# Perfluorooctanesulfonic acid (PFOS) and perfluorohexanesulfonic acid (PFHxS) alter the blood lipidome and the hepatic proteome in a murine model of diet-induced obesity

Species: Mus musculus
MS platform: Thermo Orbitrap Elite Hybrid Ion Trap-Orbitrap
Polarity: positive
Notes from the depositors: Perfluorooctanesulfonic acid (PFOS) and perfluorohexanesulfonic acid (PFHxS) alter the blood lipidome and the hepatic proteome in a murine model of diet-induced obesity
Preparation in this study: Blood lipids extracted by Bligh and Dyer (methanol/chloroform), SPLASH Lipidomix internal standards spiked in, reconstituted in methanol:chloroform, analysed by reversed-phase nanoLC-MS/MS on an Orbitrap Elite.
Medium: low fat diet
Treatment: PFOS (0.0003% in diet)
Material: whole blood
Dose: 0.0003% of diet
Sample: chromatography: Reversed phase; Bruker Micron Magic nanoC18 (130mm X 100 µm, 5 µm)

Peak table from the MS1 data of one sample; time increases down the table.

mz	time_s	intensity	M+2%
560.315	1741	1.2e3	-
488.590	1741	1.0e3	-
702.910	1741	1.0e3	-
535.326	1742	1.4e3	-
580.124	1742	1.3e3	-
365.194	1742	1.1e3	-
562.636	1744	1.5e3	-
593.290	1744	1.5e3	-
566.972	1744	1.3e3	-
585.316	1744	1.3e3	-
561.967	1745	2.3e3	-
595.947	1745	1.6e3	-
413.073	1745	1.3e3	-
601.389	1745	1.3e3	-
611.878	1745	1.2e3	-
545.995	1747	1.3e3	-
547.312	1747	1.2e3	-
634.393	1747	1.2e3	-
577.126	1750	1.2e4	-
607.210	1750	1.5e3	-
676.358	1750	1.4e3	-
696.923	1750	1.4e3	-
369.122	1750	1.4e3	-
566.638	1750	1.2e3	-
535.035	1750	1.2e3	-
678.463	1750	1.1e3	-
625.880	1750	1.1e3	-
393.014	1750	1.1e3	-
684.203	1752	2.0e4	32
593.158	1752	1.9e4	-
667.176	1752	8.0e3	35
758.221	1752	4.3e3	47
651.145	1752	3.8e3	37
615.139	1752	3.8e3	36
689.158	1752	2.0e3	-
653.124	1752	1.8e3	-
616.882	1752	1.3e3	-
574.991	1752	1.1e3	-
489.071	1752	1.1e3	-
560.131	1754	3.9e3	-
579.122	1754	3.1e3	-
741.195	1754	2.7e3	46
677.917	1754	2.1e3	-
655.904	1754	2.0e3	-
576.643	1754	1.6e3	-
586.356	1754	1.1e3	-
1074.306	1754	1.1e3	-
649.887	1754	1.1e3	-
554.995	1754	1.1e3	-
735.945	1754	1.0e3	-
667.428	1755	2.2e3	-
393.225	1755	2.0e3	-
550.336	1755	1.3e3	-
683.421	1755	1.3e3	-
776.992	1755	1.2e3	-
634.373	1755	1.1e3	-
763.994	1755	1.1e3	-
700.433	1756	1.8e3	-
744.459	1756	1.2e3	-
671.899	1756	1.1e3	-
711.956	1756	1.0e3	-
724.453	1758	3.6e3	-
746.466	1758	2.7e3	-
732.966	1758	2.6e3	-
656.406	1758	1.4e3	-
630.884	1758	1.2e3	-
594.869	1758	1.2e3	-
741.388	1758	1.1e3	-
644.862	1758	1.1e3	-
556.308	1758	1.1e3	-
641.373	1758	1.0e3	-
568.288	1759	2.8e3	-
680.395	1759	1.9e3	-
608.369	1759	1.6e3	-
560.336	1759	1.4e3	-
691.919	1759	1.3e3	-
519.314	1759	1.2e3	-
365.157	1759	1.2e3	-
765.970	1759	1.2e3	-
570.361	1759	1.1e3	-
564.343	1759	1.1e3	-
578.874	1759	1.0e3	-
475.251	1762	4.9e3	-
506.086	1762	2.3e3	-
470.296	1762	1.9e3	-
584.275	1765	4.2e3	-
430.914	1765	2.9e3	-
606.257	1765	2.4e3	-
515.891	1765	1.7e3	-
521.329	1767	4.4e3	-
596.154	1767	1.9e3	-
418.280	1767	1.9e3	-
645.849	1767	1.5e3	-
781.824	1767	1.2e3	-
449.121	1767	1.1e3	-
516.374	1769	2.1e3	-
622.974	1771	1.1e3	-
436.880	1773	1.5e3	-
450.873	1773	1.4e3	-
433.889	1773	1.2e3	-
457.204	1773	1.1e3	-
564.140	1775	5.3e3	-
499.348	1775	1.7e3	-
539.210	1775	1.1e3	-
523.132	1781	1.8e3	-
413.178	1781	1.8e3	-
447.256	1781	1.1e3	-
442.301	1781	1.1e3	-
449.114	1783	2.9e3	-
598.299	1784	6.9e3	-
519.277	1784	5.6e3	-
497.296	1784	1.7e3	-
608.848	1784	1.1e3	-
479.285	1784	1.1e3	-
594.027	1784	1.1e3	-
441.072	1784	1.0e3	-
502.359	1786	5.9e3	-
514.322	1786	3.4e3	-
493.277	1786	1.9e3	-
471.220	1786	1.2e3	-
353.157	1786	1.0e3	-
507.314	1788	1.4e4	-
371.315	1788	2.9e3	-
481.154	1788	1.1e3	-
430.888	1789	1.3e4	79
428.891	1789	7.3e3	-
434.882	1789	4.6e3	-
452.870	1789	3.1e3	-
356.103	1789	2.6e3	-
454.867	1789	2.4e3	-
441.210	1789	1.7e3	-
489.303	1792	1.5e3	-
560.401	1796	1.8e3	-
507.084	1796	1.4e3	-
565.355	1798	2.2e3	-
543.374	1800	1.1e3	-
413.178	1802	1.7e3	-
523.114	1803	3.7e4	5
558.348	1803	5.3e3	-
563.304	1803	4.3e3	-
541.322	1805	1.7e3	-
647.325	1805	1.5e3	-
700.412	1805	1.2e3	-
469.204	1813	1.7e3	-
604.427	1815	2.4e3	-
614.178	1817	1.7e3	-
609.382	1817	1.5e3	-
602.374	1821	3.2e3	-
607.330	1821	1.8e3	-
399.178	1821	1.4e3	-
585.348	1821	1.1e3	-
691.351	1822	1.8e3	-
686.396	1822	1.8e3	-
513.194	1827	1.3e3	-
608.871	1830	1.0e3	-
430.888	1835	1.2e4	85
428.891	1835	6.8e3	-
434.882	1835	4.5e3	-
452.870	1835	3.7e3	-
454.867	1835	2.7e3	-
450.873	1835	2.1e3	-
432.091	1835	1.7e3	-
550.217	1835	1.5e3	-
648.453	1835	1.5e3	-
651.357	1835	1.3e3	-
713.395	1835	1.2e3	-
436.879	1835	1.1e3	-
425.311	1837	1.4e4	-
442.338	1837	1.2e4	-
646.401	1837	2.7e3	-
564.324	1837	1.4e3	-
730.422	1839	2.8e3	-
735.377	1839	2.2e3	-
476.199	1840	1.1e3	-
491.319	1842	8.2e3	-
486.364	1845	3.6e3	-
392.288	1845	1.8e3	-
413.096	1845	1.6e3	-
533.191	1845	1.4e3	-
447.123	1847	4.6e3	-
469.337	1847	3.0e3	-
465.143	1847	1.7e3	-
596.132	1847	1.6e3	-
594.851	1847	1.4e3	-
439.194	1848	1.2e3	-
757.421	1848	1.2e3	-
581.102	1850	2.2e3	-
774.448	1851	2.8e3	-
447.100	1851	2.3e3	-
452.870	1851	2.1e3	-
690.427	1851	1.9e3	-
779.403	1851	1.7e3	-
552.293	1851	1.4e3	-
459.172	1851	1.2e3	-
586.338	1851	1.1e3	-
751.439	1853	1.2e3	-
601.087	1855	1.4e3	-
427.194	1857	5.7e3	-
387.201	1857	2.7e3	-
522.278	1857	2.7e3	-
627.855	1857	1.6e3	-
630.332	1857	1.1e3	-
373.219	1859	4.8e3	-
608.351	1859	2.1e3	-
616.864	1859	1.8e3	-
413.215	1859	1.8e3	-
500.343	1862	1.1e3	-
734.453	1864	1.6e3	-
823.430	1864	1.1e3	-
597.856	1864	1.0e3	-
441.072	1866	1.1e4	-
818.474	1866	1.7e3	-
456.317	1866	1.1e3	-
427.102	1866	1.1e3	-
481.064	1868	6.5e3	-
582.304	1868	3.2e3	-
638.877	1868	2.2e3	-
476.109	1868	1.9e3	-
649.868	1868	1.7e3	-
641.355	1868	1.2e3	-
461.272	1870	5.1e3	-
459.082	1870	4.4e3	-
431.092	1870	2.1e3	-
630.363	1870	2.1e3	-
513.194	1870	1.7e3	-
714.433	1870	1.3e3	-
722.947	1870	1.1e3	-
663.870	1873	1.1e3	-
582.103	1873	1.0e3	-
445.277	1876	6.9e3	-
661.392	1876	1.6e3	-
671.881	1878	1.7e3	-
580.320	1878	1.5e3	-
440.322	1878	1.4e3	-
652.377	1879	2.6e3	-
660.890	1881	2.9e3	-
535.345	1881	2.5e3	-
674.359	1881	1.1e3	-
530.390	1882	1.8e3	-
693.894	1884	1.7e3	-
685.381	1884	1.4e3	-
427.267	1884	1.1e3	-
682.903	1885	2.6e3	-
491.261	1885	1.6e3	-
489.304	1885	1.4e3	-
678.921	1885	1.3e3	-
513.363	1885	1.1e3	-
557.163	1887	3.2e3	-
674.390	1887	2.9e3	-
467.236	1887	1.2e3	-
503.283	1889	1.5e3	-
707.395	1889	1.2e3	-
414.061	1893	1.1e4	-
490.299	1893	6.6e3	-
454.053	1893	2.8e3	-
696.403	1893	2.7e3	-
468.317	1893	2.0e3	-
432.072	1893	1.6e3	-
485.343	1893	1.6e3	-
587.304	1893	1.5e3	-
636.871	1893	1.1e3	-
452.870	1894	3.0e3	-
704.917	1894	2.9e3	-
715.907	1894	2.0e3	-
432.091	1894	1.4e3	-
489.267	1894	1.3e3	-
353.193	1894	1.1e3	-
718.385	1894	1.0e3	-
718.950	1896	1.3e3	-
534.325	1897	2.0e3	-
376.202	1897	1.4e3	-
644.863	1897	1.3e3	-
755.983	1897	1.2e3	-
718.416	1899	2.2e3	-
726.930	1899	2.1e3	-
579.371	1902	2.2e3	-
710.400	1902	1.2e3	-
557.390	1902	1.2e3	-
732.451	1902	1.2e3	-
574.416	1905	2.1e3	-
365.193	1905	1.3e3	-
759.933	1905	1.1e3	-
401.984	1905	1.0e3	-
596.234	1908	3.6e3	-
579.207	1908	3.3e3	-
473.144	1908	2.4e3	-
547.309	1908	1.7e3	-
471.307	1908	1.5e3	-
387.098	1908	1.5e3	-
748.943	1908	1.3e3	-
626.373	1908	1.3e3	-
471.183	1910	5.8e3	-
631.330	1910	2.9e3	-
377.230	1910	1.7e3	-
740.429	1910	1.6e3	-
367.992	1910	1.4e3	-
688.889	1910	1.1e3	-
652.874	1910	1.1e3	-
720.470	1910	1.0e3	-
542.353	1912	1.9e3	-
592.342	1912	1.3e3	-
578.811	1912	1.2e3	-
560.400	1914	1.2e4	-
413.077	1914	2.1e3	-
523.262	1915	2.3e3	-
507.101	1915	1.7e3	-
779.469	1915	1.7e3	-
729.935	1915	1.3e3	-
544.118	1915	1.1e3	-
580.105	1918	3.4e3	-
459.257	1918	1.5e3	-
500.343	1918	1.4e3	-
471.096	1918	1.2e3	-
715.925	1918	1.1e3	-
744.960	1918	1.1e3	-
505.298	1922	3.9e3	-
624.236	1922	1.6e3	-
369.188	1922	1.3e3	-
622.347	1922	1.2e3	-
565.356	1924	2.1e4	-
675.356	1924	4.1e3	-
670.400	1924	3.5e3	-
569.335	1924	2.4e3	-
547.322	1924	1.6e3	-
591.336	1924	1.6e3	-
600.322	1924	1.5e3	-
558.313	1924	1.3e3	-
688.424	1924	1.3e3	-
534.658	1924	1.1e3	-
547.345	1926	2.5e3	-
618.442	1926	1.9e3	-
614.858	1926	1.1e3	-
635.363	1927	2.1e3	-
540.158	1927	1.9e3	-
597.845	1927	1.9e3	-
551.342	1927	1.2e3	-
708.425	1927	1.1e3	-
578.350	1929	2.3e3	-
622.335	1929	2.2e3	-
555.835	1929	1.6e3	-
667.365	1929	1.5e3	-
363.178	1929	1.2e3	-
504.119	1929	1.0e3	-
696.846	1929	1.0e3	-
513.194	1930	2.3e3	-
542.390	1930	1.9e3	-
586.379	1930	1.9e3	-
580.326	1930	1.6e3	-
787.983	1930	1.4e3	-
373.105	1930	1.1e3	-
527.210	1932	3.5e3	-
567.362	1932	1.2e3	-
656.908	1932	1.2e3	-
527.330	1932	1.1e3	-
957.547	1932	1.1e3	-
430.888	1934	1.5e4	-
432.885	1934	1.1e4	-
428.891	1934	6.8e3	-
434.882	1934	5.0e3	-
714.426	1934	4.2e3	-
452.870	1934	3.7e3	-
454.867	1934	2.7e3	-
577.848	1934	2.5e3	-
602.339	1934	2.5e3	-
569.837	1934	2.0e3	-
654.125	1934	1.1e3	-
554.176	1936	2.5e4	-
591.348	1936	4.4e3	-
628.195	1936	3.2e3	-
619.858	1936	2.4e3	-
560.328	1936	1.3e3	-
815.214	1936	1.2e3	-
481.155	1936	1.0e3	-
644.348	1940	2.2e3	-
595.369	1940	1.9e3	-
517.228	1940	1.8e3	-
639.895	1940	1.6e3	-
630.351	1940	1.2e3	-
556.681	1940	1.2e3	-
395.204	1940	1.1e3	-
719.382	1941	4.3e3	29
599.861	1941	3.8e3	-
604.354	1941	2.1e3	-
666.361	1941	2.1e3	-
557.220	1941	2.0e3	-
521.329	1941	2.0e3	-
602.841	1941	1.4e3	-
613.361	1943	5.7e3	-
455.189	1943	1.6e3	-
676.443	1943	1.4e3	-
559.131	1944	4.5e4	22
679.389	1944	2.6e3	-
646.867	1944	2.5e3	-
630.406	1944	2.3e3	-
601.246	1944	2.2e3	-
688.374	1946	1.9e3	-
786.007	1946	1.3e3	-
766.973	1946	1.1e3	-
758.452	1949	4.5e3	-
641.871	1949	2.9e3	-
